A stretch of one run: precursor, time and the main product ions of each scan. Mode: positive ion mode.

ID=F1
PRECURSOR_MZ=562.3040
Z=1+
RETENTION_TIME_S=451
ProductMz   rel_int
-------------------
  70.0674      1000
  71.0708        43
  72.0831       102
  84.0833       179
  86.0990       149
 104.0556        47
 110.0742        65
 116.0736        39
 120.0838        73
 129.1054       134
 136.0789       101
 147.0799        42
 147.1162        33
 169.1376        55
 183.1535       143
 197.1331        46
 203.1074        53
 211.1490       101
 217.1233        35
 217.1386        52
 226.1237        35
 229.1599       179
 230.1187        35
 244.1348       209
 244.1710       104
 245.1187       106
 286.1825       110
 428.2233        52
//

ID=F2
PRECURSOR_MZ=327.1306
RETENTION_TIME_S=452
ProductMz   rel_int
-------------------
  56.0516        56
  70.0674      1000
  71.0708        41
  72.0831       232
  73.0491        32
  84.0469        64
  84.0833       193
  86.0990       273
  98.9781        44
 102.0577        32
 104.0556        80
 110.0742        61
 116.0736       152
 118.0893        33
 120.0838        83
 129.1054       115
 136.0789        34
 147.0798        67
 167.0854        82
 183.1535        50
 211.1489        59
 217.1386        49
 229.1598       183
 244.1346       159
 244.1708        66
 245.1186        53
 245.1349        32
 286.1822       100
//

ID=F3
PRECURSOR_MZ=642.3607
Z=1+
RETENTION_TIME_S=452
ProductMz   rel_int
-------------------
  70.0675      1000
  71.0708        42
  72.0831        94
  84.0833       114
  86.0990       144
 101.0737        36
 104.0557        61
 110.0742        69
 120.0839        61
 129.1055       108
 136.0790        68
 147.0799        75
 169.1376        65
 183.1536       102
 197.1332        54
 203.1075        88
 211.1491        75
 217.1234        42
 217.1388        53
 226.1239        65
 229.1600       128
 230.1188        37
 244.1348       302
 244.1709        64
 245.1189        63
 245.1362        39
 341.1896        37
 428.2235        86
//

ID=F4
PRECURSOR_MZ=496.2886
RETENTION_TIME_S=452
ProductMz   rel_int
-------------------
  70.0674      1000
  71.0708        44
  72.0831       140
  84.0469        45
  84.0833       151
  86.0990       187
 101.0737        35
 104.0556        49
 110.0742       110
 116.0736        90
 120.0838        67
 129.1054       121
 136.0789        79
 147.0798        51
 169.1375        46
 183.1536       129
 197.1331        40
 203.1074        41
 211.1490       107
 217.1386        46
 229.1599       223
 230.1187        32
 244.1347       207
 244.1709        73
 245.1188        96
 286.1824       115
 428.2232        42
//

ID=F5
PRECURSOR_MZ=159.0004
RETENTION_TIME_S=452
ProductMz   rel_int
-------------------
  69.0720        40
  70.0673       802
  71.0706        33
  72.0829       142
  84.0467        36
  84.0831        47
  86.0987       617
  87.1021        34
  98.0625        60
  98.9778      1000
 101.0108        45
 104.0554        42
 111.0466        31
 114.0940        32
 116.0733       114
 116.9886       213
 118.0678        38
 118.0889        33
 120.0835        78
 127.1257        32
 129.1051        31
 130.0680        42
 132.9611       101
 138.1306        40
 149.0265       195
 155.1211        74
 155.1575        42
 158.9998        71
//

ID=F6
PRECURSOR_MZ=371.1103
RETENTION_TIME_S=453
ProductMz   rel_int
-------------------
  56.0516        53
  70.0674      1000
  71.0708        42
  72.0831       178
  84.0469        56
  84.0833       187
  86.0989       215
  98.9781        30
 104.0556        50
 110.0742        63
 116.0736       120
 120.0838        73
 129.1054       131
 136.0789        41
 147.0798        59
 147.1162        31
 167.0854        73
 169.1375        31
 183.1535        59
 211.1489        67
 217.1385        41
 229.1598       168
 244.1346       148
 244.1708        59
 245.1186        49
 286.1823       101
//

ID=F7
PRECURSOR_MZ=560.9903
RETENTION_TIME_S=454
ProductMz   rel_int
-------------------
  70.0674      1000
  71.0708        43
  72.0831       100
  84.0469        31
  84.0833       153
  86.0990       143
 104.0556        51
 110.0742        62
 116.0736        36
 120.0838        64
 129.1054       108
 136.0789       100
 147.0798        42
 169.1375        53
 183.1535       142
 197.1331        44
 203.1073        47
 211.1490        97
 217.1386        44
 226.1237        35
 229.1599       155
 244.1347       193
 244.1709        70
 245.1187        71
 286.1824       106
 428.2229        35
//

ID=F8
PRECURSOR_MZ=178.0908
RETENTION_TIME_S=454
ProductMz   rel_int
-------------------
  69.0720        32
  70.0672      1000
  71.0705        42
  72.0828       142
  84.0830        46
  86.0987       692
  87.1020        37
  98.0624        81
  98.9777       603
 104.0553        37
 114.0939        48
 116.0732       108
 116.9885       149
 120.0834        82
 129.1050        31
 132.9610        84
 138.1305        72
 147.0792        31
 149.0264       175
 155.1210        61
 155.1574        68
 158.9997        40
 160.0789        55
 167.0849        52
 169.0796        34
 173.0844        32
//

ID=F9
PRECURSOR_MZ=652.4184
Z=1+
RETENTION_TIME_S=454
ProductMz   rel_int
-------------------
  70.0675      1000
  72.0832        98
  84.0833       110
  86.0990       156
 101.0737        43
 104.0557        46
 110.0742        78
 115.0896        42
 120.0839        70
 129.1055       116
 136.0790        80
 147.0800        87
 169.1376        84
 183.1537       121
 197.1332        72
 203.1075       119
 211.1492        95
 217.1234        43
 217.1388        70
 226.1239        86
 229.1600        65
 244.1349       386
 244.1710        88
 245.1189        75
 245.1363        53
 286.1827        53
 428.2237       119
 440.2603        43
//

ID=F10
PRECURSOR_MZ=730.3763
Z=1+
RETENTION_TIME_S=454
ProductMz   rel_int
-------------------
  70.0675      1000
  71.0709        40
  72.0832        94
  84.0833        80
  86.0990       128
 110.0742        43
 115.0896        44
 120.0839        60
 129.1055        81
 136.0790        71
 147.0799        97
 169.1376        99
 183.1537        74
 185.1693        38
 197.1332        71
 203.1075        92
 211.1491        58
 213.1648        43
 217.1234        53
 217.1388        71
 226.1238        80
 227.1081        38
 244.1349       365
 244.1710        93
 245.1189        56
 245.1365        46
 312.1988        47
 428.2237        92
//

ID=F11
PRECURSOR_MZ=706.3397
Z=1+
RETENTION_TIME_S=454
ProductMz   rel_int
-------------------
  70.0675      1000
  71.0708        41
  72.0832        84
  84.0833        86
  86.0990       121
 104.0557        40
 110.0742        51
 115.0896        41
 120.0839        62
 129.1055        84
 136.0790        65
 147.0800        90
 169.1376        85
 183.1536        93
 197.1332        62
 203.1075        97
 211.1491        71
 217.1234        47
 217.1388        71
 226.1239        88
 227.1081        43
 229.1600        37
 244.1349       337
 244.1711       104
 245.1189        59
 245.1362        42
 286.1826        36
 428.2237        93
//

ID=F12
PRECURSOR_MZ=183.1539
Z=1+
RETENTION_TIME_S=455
ProductMz   rel_int
-------------------
  70.0672      1000
  71.0705        45
  72.0828       127
  84.0830        48
  86.0986       652
  87.1020        37
  98.0624        85
  98.9777       429
 104.0553        32
 114.0939        53
 116.0732        92
 116.9885        95
 120.0834        77
 132.9610        61
 138.1305        78
 147.0793        30
 149.0264        80
 155.1210        43
 155.1573        71
 167.0849        51
 173.0843        30
 181.1008        64
 183.1529       316
//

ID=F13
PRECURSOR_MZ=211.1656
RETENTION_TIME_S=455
ProductMz   rel_int
-------------------
  70.0675      1000
  71.0709        40
  72.0831        88
  84.0834        43
  86.0990       550
  98.0628        89
  98.9781       172
 114.0943        79
 116.0736        88
 116.9890        41
 120.0839        76
 129.1054        39
 132.9615        39
 138.1311       117
 149.0269        31
 154.0774        39
 155.1580       103
 167.0855        58
 181.1015        64
 183.0962        33
 183.1537       377
 184.1571        40
 185.1692        42
 197.1332        72
//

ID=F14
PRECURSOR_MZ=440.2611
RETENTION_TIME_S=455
ProductMz   rel_int
-------------------
  70.0674      1000
  71.0708        42
  72.0831       166
  84.0469        46
  84.0833       185
  86.0989       220
 104.0556        52
 110.0742       106
 115.0896        35
 116.0736       154
 120.0838        76
 129.1054       132
 136.0789        67
 147.0798        69
 169.1375        57
 183.1535       116
 197.1331        49
 203.1073        45
 211.1490       116
 215.1440        40
 217.1386        37
 229.1599       286
 230.1187        35
 244.1347       287
 244.1708        58
 245.1186        75
 286.1824       218
 428.2229        36
//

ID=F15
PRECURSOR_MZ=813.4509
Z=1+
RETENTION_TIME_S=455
ProductMz   rel_int
-------------------
  70.0675      1000
  71.0709        40
  72.0832        87
  84.0834       134
  86.0990       106
 110.0742        54
 120.0839        42
 129.1055       110
 136.0790       103
 147.1164        51
 155.0853        32
 169.1377        45
 183.1537        94
 197.1333        76
 203.1075       155
 211.1492        76
 217.1234        61
 217.1389        83
 225.1287        36
 226.1239        55
 226.1603        54
 229.1601        44
 244.1350        95
 244.1713       159
 312.1990        60
 340.1582        41
 411.1967        70
 528.3164        47
//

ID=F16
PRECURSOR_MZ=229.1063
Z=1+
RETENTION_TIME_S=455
ProductMz   rel_int
-------------------
  70.0672       692
  71.0705        31
  72.0828        59
  86.0986       343
  98.0623        73
 114.0938        59
 116.0731        44
 120.0833        42
 138.1304        83
 154.0766        32
 155.1573        57
 183.1528       185
 197.1323        30
 211.1481      1000
 212.1516       110
//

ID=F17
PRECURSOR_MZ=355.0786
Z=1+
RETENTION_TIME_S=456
ProductMz   rel_int
-------------------
  56.0515        57
  70.0674      1000
  72.0831       220
  84.0469        68
  84.0832       181
  86.0989       270
  98.9780        61
 104.0556        76
 110.0741        76
 116.0735       185
 120.0837        90
 129.1053       146
 136.0788        44
 147.0798        78
 147.1161        49
 167.0854       135
 169.1374        51
 183.1535        79
 185.1691        44
 197.1330        48
 211.1489       108
 217.1385        82
 229.1598       356
 244.1346       319
 244.1707       137
 245.1188        67
 245.1352        56
 286.1822       208
//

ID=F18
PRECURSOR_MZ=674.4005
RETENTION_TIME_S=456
ProductMz   rel_int
-------------------
  70.0675      1000
  72.0831        87
  84.0833        90
  86.0990       136
 110.0742        56
 115.0896        46
 120.0839        60
 129.1055       102
 136.0789        74
 147.0799       109
 169.1376       102
 183.1536       100
 197.1332        87
 203.1075       106
 211.1491        86
 213.1648        47
 217.1388        70
 226.1239       109
 227.1081        47
 229.1600        58
 244.1348       542
 244.1709       107
 245.1188        88
 245.1369        67
 286.1826        51
 341.1896        58
 428.2237       141
 440.2603        73
//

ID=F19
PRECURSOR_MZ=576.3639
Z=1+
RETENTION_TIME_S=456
ProductMz   rel_int
-------------------
  70.0674      1000
  71.0707        45
  72.0831        97
  84.0833       146
  86.0989       157
 104.0556        61
 110.0741        66
 116.0735        34
 120.0837        67
 129.1053       109
 136.0789       114
 147.0798        57
 169.1374        68
 183.1535       197
 197.1330        55
 203.1073        64
 211.1489       140
 217.1386        42
 226.1237        59
 229.1598       188
 230.1186        35
 244.1346       304
 244.1706        61
 245.1187        83
 245.1365        36
 286.1824       199
 341.1893        32
 428.2231        58
//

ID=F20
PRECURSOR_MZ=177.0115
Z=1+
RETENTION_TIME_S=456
ProductMz   rel_int
-------------------
  69.0720        32
  70.0672      1000
  71.0706        43
  72.0829       117
  84.0830        42
  86.0987       772
  87.1020        41
  98.0625        96
  98.9778       459
 104.0553        40
 114.0939        43
 116.0732        82
 116.9885        51
 120.0834        67
 132.9610        52
 138.1306        91
 149.0264       112
 155.1574        73
 167.0849        39
//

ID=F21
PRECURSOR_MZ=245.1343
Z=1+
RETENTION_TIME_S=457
ProductMz   rel_int
-------------------
  70.0673      1000
  71.0706        50
  72.0829        72
  84.0831        37
  86.0987       487
  98.0625       108
 114.0940        68
 116.0733        43
 120.0835        43
 138.1306       109
 154.0769        41
 155.1574        58
 183.1530       163
 211.1482       769
 212.1518        91
 229.1589        44
//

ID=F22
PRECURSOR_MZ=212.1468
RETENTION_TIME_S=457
ProductMz   rel_int
-------------------
  70.0674      1000
  71.0707        42
  72.0830        82
  84.0832        31
  86.0989       623
  87.1022        32
  98.0626       115
  98.9779        59
 114.0941        80
 116.0734        53
 120.0837        48
 138.1308       126
 154.0771        43
 155.1577       101
 183.1533       286
//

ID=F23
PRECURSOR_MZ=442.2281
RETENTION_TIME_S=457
ProductMz   rel_int
-------------------
  70.0674      1000
  71.0708        41
  72.0831       162
  84.0469        49
  84.0833       173
  86.0989       219
 104.0556        52
 110.0741       105
 115.0895        36
 116.0736       148
 120.0838        74
 129.1054       136
 136.0789        68
 147.0798        71
 155.0851        32
 169.1375        67
 183.1535       113
 197.1331        49
 203.1073        40
 211.1489       111
 217.1386        35
 226.1236        31
 229.1598       263
 244.1346       258
 244.1707        55
 245.1188        55
 286.1823       159
 428.2229        34
//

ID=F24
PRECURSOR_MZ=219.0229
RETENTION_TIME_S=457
ProductMz   rel_int
-------------------
  70.0671       923
  71.0705        40
  72.0828        66
  86.0986       560
  87.1020        31
  98.0623       110
  98.9777        36
 114.0938        48
 116.0731        33
 120.0833        32
 138.1304       117
 154.0766        34
 155.1572        56
 183.1527       195
 211.1479      1000
 212.1514       112
//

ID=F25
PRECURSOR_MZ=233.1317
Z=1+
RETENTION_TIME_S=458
ProductMz   rel_int
-------------------
  70.0673       710
  72.0829        54
  86.0987       403
  98.0625        87
 114.0940        51
 116.0733        32
 120.0835        33
 138.1306       109
 154.0769        40
 155.1575        62
 183.1531       199
 211.1483      1000
 212.1518       104
 229.1591        47
//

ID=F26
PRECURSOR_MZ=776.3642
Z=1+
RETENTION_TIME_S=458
ProductMz   rel_int
-------------------
  70.0675      1000
  71.0709        44
  72.0832        89
  84.0834       127
  86.0990       141
 101.0738        43
 110.0743        62
 115.0896        47
 120.0839        53
 129.1055       130
 136.0790        88
 147.1163        52
 169.1377        48
 183.1537        88
 197.1333        65
 203.1075       126
 211.1491        73
 217.1234        58
 217.1388        86
 226.1239        92
 226.1603        52
 229.1602        53
 244.1349       113
 244.1712       174
 312.1990        51
 331.1690        50
 411.1967        59
 428.2238       174
//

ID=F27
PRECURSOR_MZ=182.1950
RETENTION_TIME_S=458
ProductMz   rel_int
-------------------
  70.0673      1000
  71.0706        44
  72.0829       102
  86.0987       734
  87.1021        38
  98.0625       103
  98.9778       372
 114.0939        41
 116.0732        53
 116.9886        40
 120.0835        47
 132.9611        32
 138.1306        80
 149.0264        77
 155.1574        56
//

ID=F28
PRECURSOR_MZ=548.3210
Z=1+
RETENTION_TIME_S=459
ProductMz   rel_int
-------------------
  70.0674      1000
  71.0708        42
  72.0831        96
  84.0833       115
  86.0989       143
 104.0556        55
 110.0741        59
 115.0895        32
 116.0735        40
 120.0838        59
 129.1053       106
 136.0789        97
 147.0798        43
 169.1375        56
 183.1535       148
 197.1331        45
 203.1073        47
 211.1489       102
 217.1384        51
 226.1237        64
 229.1598       207
 244.1347       232
 244.1709        98
 245.1185        50
 286.1824       119
 428.2231        48
 472.2504        31
//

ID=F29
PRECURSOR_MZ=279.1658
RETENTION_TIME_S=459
ProductMz   rel_int
-------------------
  56.0515        44
  70.0674      1000
  72.0830       253
  84.0468        61
  84.0832       135
  86.0989       328
 104.0555        74
 110.0740        57
 116.0735       206
 120.0837       215
 129.1053       129
 136.0788        59
 147.0797        84
 147.1160        45
 167.0853       148
 169.1374        52
 183.1534        54
 185.0963        50
 185.1691        91
 197.1329        56
 211.1488       127
 215.1438        50
 217.1384       111
 229.1597       403
 244.1345       367
 244.1706       180
 245.1187        50
 245.1342       165
//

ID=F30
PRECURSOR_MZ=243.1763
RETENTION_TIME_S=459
ProductMz   rel_int
-------------------
  70.0672      1000
  71.0705        42
  72.0828        83
  84.0830        41
  86.0987       453
  98.0624        95
 114.0939        67
 116.0732        56
 120.0834        58
 138.1305       105
 154.0767        39
 155.1574        63
 167.0849        35
 183.1529       193
 211.1482       972
 212.1517       116
 229.1590        75
//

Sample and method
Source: Buttiauxella noackiae
Instrument: Q Exactive
Preparation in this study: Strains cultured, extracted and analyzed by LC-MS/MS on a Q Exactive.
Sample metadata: strain: NSW 11
Study: Tiny Earth JGI strains Batch 1
